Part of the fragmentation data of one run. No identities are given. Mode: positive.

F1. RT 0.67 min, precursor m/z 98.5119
(77.9988, 101),(80.0496, 34),(81.0335, 336)
(82.0652, 39),(87.0040, 1000),(90.9476, 134)
(96.0092, 69)

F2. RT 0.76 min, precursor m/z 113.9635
(86.0601, 306),(90.9476, 1000),(91.0573, 94)
(96.0441, 47),(96.0809, 47),(97.0283, 45)
(108.9582, 231),(113.9635, 347)

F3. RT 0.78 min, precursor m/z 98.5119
(77.9988, 102),(80.0496, 26),(81.0335, 83)
(82.0652, 27),(87.0040, 1000),(90.9476, 137)
(96.0091, 71)

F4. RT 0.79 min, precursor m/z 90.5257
(79.0180, 1000),(88.0231, 367)

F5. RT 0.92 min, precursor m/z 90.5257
(79.0180, 1000),(88.0232, 386)

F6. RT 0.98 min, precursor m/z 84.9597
(84.9597, 1000),(85.0285, 84),(85.0396, 185)
(85.0474, 96),(85.0760, 257),(85.0841, 41)

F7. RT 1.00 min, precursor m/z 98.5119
(77.9988, 85),(81.0336, 28),(87.0040, 1000)
(90.9476, 127),(96.0092, 89)

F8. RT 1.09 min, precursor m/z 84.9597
(84.9597, 1000),(85.0285, 74),(85.0396, 210)
(85.0475, 92),(85.0649, 54),(85.0760, 259)
(85.0843, 39)

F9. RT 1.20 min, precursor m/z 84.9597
(84.9597, 1000),(85.0286, 57),(85.0397, 171)
(85.0473, 68),(85.0649, 42),(85.0760, 161)
(85.0843, 38)

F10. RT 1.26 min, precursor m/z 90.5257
(79.0179, 1000),(88.0231, 360)

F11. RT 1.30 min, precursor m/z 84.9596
(84.9596, 1000),(85.0285, 80),(85.0396, 171)
(85.0471, 65),(85.0646, 26),(85.0759, 184)
(85.0841, 26)

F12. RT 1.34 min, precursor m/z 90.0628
(79.0179, 1000),(87.0040, 223),(88.0230, 334)
(90.0629, 99)

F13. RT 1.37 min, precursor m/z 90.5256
(79.0179, 1000),(88.0230, 391)

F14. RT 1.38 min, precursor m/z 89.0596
(87.0039, 790),(89.0596, 1000)

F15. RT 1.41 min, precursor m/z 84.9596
(84.9596, 1000),(85.0285, 64),(85.0396, 135)
(85.0471, 63),(85.0760, 182)

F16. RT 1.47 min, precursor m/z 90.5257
(79.0179, 1000),(88.0231, 458)

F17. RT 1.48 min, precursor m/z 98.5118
(77.9988, 97),(87.0039, 1000),(90.9474, 160)
(96.0091, 83)

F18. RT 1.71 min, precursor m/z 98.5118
(77.9988, 80),(87.0040, 1000),(90.9475, 143)
(96.0091, 81)

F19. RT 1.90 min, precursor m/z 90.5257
(79.0179, 1000),(88.0230, 448)

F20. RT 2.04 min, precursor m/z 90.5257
(79.0179, 1000),(87.9048, 33),(88.0230, 479)
(88.9533, 31)

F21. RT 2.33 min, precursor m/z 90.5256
(79.0179, 1000),(88.0230, 445)

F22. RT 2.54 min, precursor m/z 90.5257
(79.0179, 1000),(84.9026, 35),(88.0231, 550)

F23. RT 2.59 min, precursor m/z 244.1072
(82.0651, 16),(86.0965, 15),(91.0543, 8)
(94.0650, 57),(108.0805, 63),(120.0806, 24)
(130.0649, 24),(131.0487, 8),(132.0804, 8)
(134.0959, 9),(144.0803, 7),(146.0955, 14)
(149.1069, 28),(163.1228, 17),(171.0915, 9)
(187.0863, 166),(198.0910, 17),(199.0862, 183)
(216.1212, 43),(227.0809, 44),(227.1539, 57)
(244.1111, 1000)

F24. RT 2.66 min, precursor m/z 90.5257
(79.0179, 1000),(88.0230, 404)

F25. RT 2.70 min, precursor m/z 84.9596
(77.9152, 17),(84.9597, 1000)

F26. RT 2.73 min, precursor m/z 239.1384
(81.0694, 9),(84.0804, 7),(86.0962, 8)
(112.0750, 9),(124.0747, 26),(125.0707, 116)
(137.0701, 17),(138.0906, 8),(139.0864, 50)
(140.0694, 21),(142.0859, 40),(155.0804, 7)
(165.1374, 9),(167.1168, 9),(181.1327, 10)
(183.0753, 15),(193.1333, 66),(194.1169, 30)
(211.1426, 9),(221.1271, 29),(222.1261, 21)
(239.1363, 1000)

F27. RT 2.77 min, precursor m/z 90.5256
(79.0179, 1000),(88.0232, 402)

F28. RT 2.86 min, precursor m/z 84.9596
(84.9597, 1000),(85.0285, 73),(85.0397, 185)
(85.0474, 31),(85.0761, 186),(85.0843, 36)

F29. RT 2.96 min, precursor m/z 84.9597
(84.9597, 1000),(85.0284, 37),(85.0397, 227)
(85.0478, 61),(85.0649, 27),(85.0760, 196)
(85.0841, 63)

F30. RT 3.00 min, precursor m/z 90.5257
(79.0180, 1000),(88.0230, 387)

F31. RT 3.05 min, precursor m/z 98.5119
(77.9987, 55),(81.0448, 49),(81.0696, 31)
(87.0040, 1000),(90.9475, 190),(96.0092, 145)

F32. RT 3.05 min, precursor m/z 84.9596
(84.9597, 1000),(85.0283, 52),(85.0396, 155)
(85.0759, 188),(85.0838, 29)

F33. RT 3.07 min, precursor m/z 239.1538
(86.0964, 9),(126.0914, 10),(136.1116, 21)
(155.0811, 27),(180.1017, 26),(182.0834, 21)
(193.1346, 21),(206.0592, 10),(211.1217, 18)
(221.0822, 449),(221.1285, 9),(222.0679, 22)
(224.1301, 10),(239.1540, 1000)

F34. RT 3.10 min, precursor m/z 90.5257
(79.0180, 1000),(88.0230, 545)

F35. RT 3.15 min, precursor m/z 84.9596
(84.9597, 1000),(85.0285, 36),(85.0396, 171)
(85.0760, 208)

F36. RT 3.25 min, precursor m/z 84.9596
(84.9597, 1000),(85.0283, 34),(85.0396, 213)
(85.0760, 195),(85.0841, 30)

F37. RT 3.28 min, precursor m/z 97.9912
(77.9988, 74),(81.0700, 57),(87.0041, 1000)
(90.9476, 251)

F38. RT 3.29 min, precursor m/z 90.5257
(75.9074, 46),(77.0815, 50),(79.0179, 1000)
(86.0213, 56),(88.0233, 438)

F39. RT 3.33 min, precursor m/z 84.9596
(84.9596, 1000),(85.0396, 223),(85.0474, 57)
(85.0649, 26),(85.0759, 185)

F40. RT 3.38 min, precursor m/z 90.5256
(79.0180, 1000),(88.0231, 445)

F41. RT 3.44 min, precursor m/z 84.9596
(84.9597, 1000),(85.0283, 41),(85.0396, 220)
(85.0649, 28),(85.0759, 188)

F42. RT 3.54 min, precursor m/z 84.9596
(84.9596, 1000),(85.0284, 45),(85.0396, 270)
(85.0476, 79),(85.0759, 230)

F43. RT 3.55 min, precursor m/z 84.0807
(84.0444, 1000),(84.0807, 477)

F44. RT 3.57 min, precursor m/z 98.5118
(81.0446, 45),(82.0285, 54),(87.0039, 1000)
(90.9476, 253),(96.0092, 51)

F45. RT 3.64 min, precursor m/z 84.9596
(84.9597, 1000),(85.0283, 35),(85.0397, 197)
(85.0473, 27),(85.0761, 222)

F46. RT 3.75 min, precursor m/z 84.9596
(78.9173, 23),(84.9597, 1000)

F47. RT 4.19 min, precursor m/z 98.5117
(81.0448, 62),(82.0654, 36),(87.0040, 1000)
(90.9477, 187),(96.0090, 46)

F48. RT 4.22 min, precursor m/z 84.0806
(84.0443, 1000),(84.0807, 206)

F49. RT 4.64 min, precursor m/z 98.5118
(77.9986, 138),(81.0447, 40),(82.0289, 38)
(86.9291, 38),(87.0040, 1000),(90.9476, 271)
(96.0092, 49)

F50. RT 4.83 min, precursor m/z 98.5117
(81.0446, 108),(87.0039, 1000),(90.9474, 257)
(96.0094, 120)

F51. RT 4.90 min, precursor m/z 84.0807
(84.0444, 1000),(84.0554, 137),(84.0807, 450)

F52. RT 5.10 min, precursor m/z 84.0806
(77.2460, 44),(84.0807, 1000)

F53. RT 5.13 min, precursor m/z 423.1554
(89.0595, 105),(94.9679, 53),(114.9235, 117)
(119.0265, 58),(155.8382, 68),(197.9958, 55)
(204.8464, 58),(244.8285, 63),(299.1074, 109)
(332.0356, 66),(423.1521, 1000)

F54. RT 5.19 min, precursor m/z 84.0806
(84.0443, 1000),(84.0807, 529)

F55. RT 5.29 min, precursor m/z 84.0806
(84.0444, 1000),(84.0557, 133),(84.0807, 554)

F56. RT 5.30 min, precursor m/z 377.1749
(109.1010, 16),(123.0436, 22),(147.0802, 25)
(149.0964, 19),(161.0959, 80),(163.1117, 20)
(165.0908, 420),(195.0835, 83),(209.0628, 43)
(213.0947, 30),(269.1165, 18),(270.1242, 16)
(283.1317, 24),(285.1478, 27),(312.1704, 46)
(313.1781, 17),(317.1198, 20),(325.1793, 40)
(329.1194, 19),(344.1427, 28),(359.1672, 377)
(377.1736, 1000)

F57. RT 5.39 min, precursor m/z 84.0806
(84.0444, 1000),(84.0554, 202),(84.0808, 526)
(84.5716, 23)

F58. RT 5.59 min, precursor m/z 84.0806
(84.0443, 1000),(84.0557, 167),(84.0807, 545)

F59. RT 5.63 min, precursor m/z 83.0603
(82.9449, 178),(83.0491, 390),(83.0603, 1000)
(83.0854, 25)

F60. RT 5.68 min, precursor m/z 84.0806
(84.0444, 1000),(84.0557, 145),(84.0807, 491)

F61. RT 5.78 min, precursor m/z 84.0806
(84.0443, 1000),(84.0556, 215),(84.0807, 620)

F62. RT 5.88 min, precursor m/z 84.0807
(78.3473, 43),(84.0808, 1000)

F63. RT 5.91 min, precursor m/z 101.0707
(89.9534, 47),(101.0708, 1000)

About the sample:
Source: Homo sapiens
MS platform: Q Exactive
Study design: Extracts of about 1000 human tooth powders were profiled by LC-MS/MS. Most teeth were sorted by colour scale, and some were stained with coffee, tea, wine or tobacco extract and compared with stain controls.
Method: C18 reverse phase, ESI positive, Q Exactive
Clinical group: no disease reported
Extract: methanol-water (1:1)
Material: tooth powder
Project: phase2 1000 teeth
